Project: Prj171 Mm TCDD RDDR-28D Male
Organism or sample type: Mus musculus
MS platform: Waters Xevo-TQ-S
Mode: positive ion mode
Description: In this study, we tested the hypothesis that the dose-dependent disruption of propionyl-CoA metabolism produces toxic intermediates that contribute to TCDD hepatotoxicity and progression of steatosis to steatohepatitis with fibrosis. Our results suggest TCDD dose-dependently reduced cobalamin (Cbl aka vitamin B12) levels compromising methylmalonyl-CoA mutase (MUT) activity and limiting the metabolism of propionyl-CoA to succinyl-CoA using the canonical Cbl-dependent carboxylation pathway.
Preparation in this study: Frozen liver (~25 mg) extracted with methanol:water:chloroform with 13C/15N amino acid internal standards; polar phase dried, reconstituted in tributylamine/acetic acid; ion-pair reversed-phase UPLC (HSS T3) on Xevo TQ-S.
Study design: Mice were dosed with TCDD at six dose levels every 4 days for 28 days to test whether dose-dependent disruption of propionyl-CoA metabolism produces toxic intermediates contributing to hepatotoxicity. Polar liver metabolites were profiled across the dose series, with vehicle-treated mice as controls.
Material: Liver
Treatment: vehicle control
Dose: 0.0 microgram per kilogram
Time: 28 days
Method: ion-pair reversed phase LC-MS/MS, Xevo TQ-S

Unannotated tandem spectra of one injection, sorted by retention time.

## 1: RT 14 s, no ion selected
m_z <- c(150.100, 156.100, 194.000)
int <- c(75, 9, 100)

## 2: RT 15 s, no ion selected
m_z <- c(150.100, 156.100, 194.000)
int <- c(35, 9, 100)

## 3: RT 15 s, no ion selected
m_z <- c(150.100, 156.100, 194.000)
int <- c(60, 9, 100)

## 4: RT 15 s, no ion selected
m_z <- c(150.100, 156.100, 194.000)
int <- c(54, 4, 100)

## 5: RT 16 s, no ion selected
m_z <- c(150.100, 156.100, 194.000)
int <- c(64, 8, 100)

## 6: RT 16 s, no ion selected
m_z <- c(150.100, 156.100, 194.000)
int <- c(37, 7, 100)

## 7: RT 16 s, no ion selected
m_z <- c(150.100, 156.100, 194.000)
int <- c(67, 5, 100)

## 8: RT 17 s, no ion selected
m_z <- c(150.100, 156.100, 194.000)
int <- c(87, 7, 100)

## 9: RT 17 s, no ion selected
m_z <- c(150.100, 156.100, 194.000)
int <- c(67, 10, 100)

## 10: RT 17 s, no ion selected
m_z <- c(150.100, 156.100, 194.000)
int <- c(75, 12, 100)

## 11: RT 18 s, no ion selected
m_z <- c(150.100, 156.100, 194.000)
int <- c(58, 9, 100)

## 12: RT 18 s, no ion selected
m_z <- c(150.100, 156.100, 194.000)
int <- c(58, 5, 100)
